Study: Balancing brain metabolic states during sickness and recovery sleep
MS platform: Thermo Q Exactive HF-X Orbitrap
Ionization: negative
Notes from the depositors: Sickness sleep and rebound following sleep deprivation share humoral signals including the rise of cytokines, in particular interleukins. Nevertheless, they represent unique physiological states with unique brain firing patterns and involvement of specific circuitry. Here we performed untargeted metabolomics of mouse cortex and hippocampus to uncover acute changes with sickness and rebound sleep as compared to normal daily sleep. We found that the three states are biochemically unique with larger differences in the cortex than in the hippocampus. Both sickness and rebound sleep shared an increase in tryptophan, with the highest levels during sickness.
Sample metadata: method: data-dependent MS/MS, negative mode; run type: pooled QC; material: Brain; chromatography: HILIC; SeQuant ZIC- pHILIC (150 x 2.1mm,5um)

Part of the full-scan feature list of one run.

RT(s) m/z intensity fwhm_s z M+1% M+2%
148 91.0219 6.9e6 5 - - -
148 101.0606 5.1e6 22 - - -
148 121.0293 5.0e6 23 - - -
148 174.0405 3.0e6 5 1 8 -
148 112.0515 2.3e6 38 - - -
148 74.9970 6.0e5 12 - - -
149 75.0137 4.0e6 5 - - -
149 89.0243 3.7e6 6 - - -
149 75.0035 3.5e6 3 - - -
150 106.0409 3.4e6 5 - - -
151 77.0129 3.8e6 7 - - -
152 117.9285 5.5e6 14 - - -
152 101.0606 5.2e6 5 - - -
152 121.0293 4.7e6 4 - - -
152 121.0405 2.4e6 10 - - -
153 255.2328 5.2e6 94 - - -
153 93.0344 4.5e6 4 - - -
153 143.1075 3.9e6 14 - - -
153 115.9205 1.7e6 13 - - -
154 101.0606 5.1e6 18 - - -
154 87.0450 4.3e6 6 - - -
154 73.0294 2.9e6 8 1 4 3
155 121.0293 4.7e6 8 - - -
156 130.9439 2.0e6 12 - - -
156 93.0344 4.4e6 17 - - -
156 216.8535 4.2e6 17 - - -
156 129.0919 2.7e6 19 - - -
157 128.0351 3.6e6 3 - - -
157 112.0515 1.8e6 9 - - -
157 115.0035 1.5e6 10 1 5 -
157 75.0141 1.0e6 11 - - -
158 82.0409 1.3e6 3 - - -
158 91.0300 1.1e6 4 - - -
158 133.0517 5.4e5 3 - - -
159 114.9339 3.5e6 5 - - -
159 115.9206 2.2e6 6 - - -
160 130.9440 2.8e6 19 - - -
160 179.0113 7.4e5 8 - - -
161 89.0243 5.8e6 12 - - -
161 73.0294 2.5e6 8 - - -
162 121.0293 4.7e6 8 - - -
162 83.0250 3.6e6 5 - - -
162 82.0410 1.9e6 3 - - -
162 92.0253 9.9e5 9 - - -
162 135.9449 2.4e6 11 - - -
162 100.9335 6.3e5 23 - - -
163 116.9382 6.7e5 3 - - -
164 115.0763 4.9e6 11 - - -
164 154.0872 1.1e6 29 - - -
165 112.9854 1.6e6 18 - - -
165 116.9390 6.3e5 8 - - -
166 89.0243 7.0e6 4 - - -
167 109.0406 4.1e6 7 1 4 -
167 82.0410 4.1e6 6 - - -
167 91.0300 3.1e6 6 1 6 -
167 145.0518 2.6e6 6 - - -
167 107.0443 2.3e6 7 - - -
167 132.0565 2.2e6 6 - - -
167 133.0518 1.8e6 6 - - -
167 120.0565 1.8e6 6 - - -
167 121.0517 1.5e6 6 - - -
167 136.0514 1.5e6 6 - - -
167 130.0409 1.4e6 6 - - -
167 131.0361 1.3e6 6 - - -
167 147.0675 1.2e6 6 - - -
167 105.0457 1.2e6 6 1 13 -
167 186.0783 1.2e6 6 - - -
167 111.0562 1.2e6 6 - - -
167 81.0457 1.1e6 6 - - -
167 148.0515 1.1e6 6 - - -
167 124.0514 1.1e6 6 - - -
167 134.0358 1.0e6 6 - - -
167 138.0671 9.8e5 6 - - -
167 159.0676 9.0e5 6 - - -
167 157.0519 8.3e5 6 - - -
167 150.0670 8.3e5 6 - - -
167 116.9180 8.1e5 17 - - -
167 171.0676 8.0e5 6 - - -
167 122.0358 8.0e5 7 - - -
167 68.0141 7.9e5 6 - - -
167 82.0297 6.9e5 6 - - -
167 97.0406 6.6e5 6 - - -
167 104.0253 6.4e5 7 - - -
167 134.0722 6.0e5 6 - - -
167 135.0674 5.9e5 6 - - -
167 107.0249 5.7e5 6 - - -
167 177.0780 5.6e5 7 - - -
167 123.0674 5.4e5 3 - - -
167 99.0199 6.5e5 6 - - -
169 107.0362 4.8e6 6 - - -
169 163.0624 1.6e6 6 - - -
169 110.0358 8.7e5 7 - - -
169 172.0627 7.8e5 6 - - -
170 87.0451 3.7e6 5 - - -
170 99.9257 6.2e5 23 - - -
170 107.9231 5.6e5 19 - - -
171 121.0405 4.9e6 6 - - -
171 135.9449 3.9e6 10 1 4 -
171 118.9267 2.9e6 12 - - -
171 248.0798 2.6e6 19 2 29 -
171 129.0920 2.4e6 9 - - -
171 96.9695 2.0e6 9 - - -
171 112.9855 1.9e6 10 - - -
171 265.1477 1.5e6 23 - - -
171 114.9360 1.3e6 17 - - -
171 311.1685 1.1e6 20 1 15 -
171 325.1840 9.8e5 22 1 21 -
171 118.9325 8.3e5 23 - - -
171 118.9180 8.2e5 22 - - -
171 524.2782 7.5e5 17 - - -
171 241.0720 7.1e5 18 - - -
171 239.1399 6.2e5 32 - - -
171 208.0647 5.9e5 3 - - -
172 237.1243 7.1e6 8 - - -
172 133.9916 5.3e6 5 1 3 5
172 182.0127 2.4e6 7 1 5 4
172 105.9698 7.1e5 18 - - -
173 76.9880 1.4e6 4 - - -
174 114.9340 5.0e6 14 - - -
174 145.0518 2.4e6 4 - - -
174 137.9404 1.6e6 17 - - -
174 121.0516 1.6e6 7 - - -
174 133.0518 1.5e6 4 - - -
174 130.0409 1.4e6 4 - - -
174 190.0542 1.2e6 8 - - -
174 186.0783 1.0e6 4 - - -
174 118.0409 9.7e5 5 - - -
174 136.9912 7.5e5 4 - - -
174 162.0784 6.1e5 3 - - -
174 123.0675 5.8e5 3 - - -
174 297.1527 5.6e5 22 - - -
175 135.9449 4.2e6 5 - - -
175 87.0086 2.7e6 11 - - -
175 208.0647 2.6e6 4 - - -
175 82.9541 2.4e6 2 - - -
175 478.2937 6.9e5 8 1 22 -
176 84.9511 5.4e6 4 - - -
176 582.3416 1.2e6 4 1 29 -
176 452.2782 1.2e6 5 1 26 -
176 451.0899 9.0e5 5 - - -
176 584.3570 6.5e5 5 1 31 -
176 241.9961 5.8e5 4 - - -
177 556.3257 4.9e6 4 1 28 -
177 469.1004 4.8e6 4 1 16 -
177 115.0764 4.6e6 5 - - -
177 194.0491 4.5e6 3 - - -
177 101.0607 4.5e6 4 - - -
177 143.0348 3.9e6 4 - - -
177 409.2359 3.6e6 4 1 20 -
177 192.0698 2.7e6 3 - - -
177 110.9579 2.5e6 3 - - -
177 435.2514 2.1e6 4 1 19 -
177 160.0435 1.3e6 3 - - -
177 359.0300 1.3e6 3 - - -
177 261.1342 1.2e6 3 - - -
177 159.1025 8.9e5 4 - - -
177 273.0532 8.0e5 3 - - -
177 308.1631 7.8e5 4 - - -
177 78.9589 7.6e5 83 - - -
177 329.0196 7.0e5 4 - - -
177 99.0451 6.3e5 4 - - -
177 464.2780 5.6e5 5 - - -
177 157.0503 5.5e5 11 - - -
177 207.0873 6.6e6 2 - - -
177 186.1134 6.0e6 2 - - -
177 176.0385 5.2e6 3 - - -
177 103.0036 4.0e6 3 - - -
177 111.0086 3.4e6 4 - - -
177 129.0556 3.2e6 4 - - -
177 256.9705 3.2e6 2 - - -
177 133.0505 3.0e6 3 - - -
177 87.0022 3.0e6 2 - - -
177 187.1087 3.0e6 3 - - -
177 321.1553 2.7e6 3 - - -
177 242.9827 2.6e6 2 - - -
177 212.0022 2.5e6 3 - - -
177 217.1192 2.3e6 2 - - -
177 137.0355 2.3e6 3 - - -
177 275.0884 2.3e6 3 - - -
177 99.0087 2.2e6 3 - - -
177 208.0743 2.2e6 3 - - -
177 180.0335 2.1e6 3 - - -
177 251.1135 2.0e6 2 - - -
177 111.0199 1.9e6 4 - - -
177 131.0712 1.8e6 3 - - -
177 385.1268 1.5e6 2 - - -
177 156.0665 1.4e6 3 - - -
177 138.0559 1.4e6 2 - - -
177 145.0505 1.3e6 4 - - -
177 227.2015 1.2e6 12 1 17 -
177 468.1041 1.2e6 4 - - -
177 204.0664 1.2e6 2 - - -
177 143.0712 1.1e6 4 - - -
177 122.0376 1.1e6 2 - - -
177 423.0016 1.1e6 2 - - -
177 172.0978 1.0e6 2 - - -
177 494.3252 1.0e6 4 - - -
177 170.0821 1.0e6 3 - - -
177 258.1457 9.6e5 3 - - -
177 191.0825 9.5e5 2 - - -
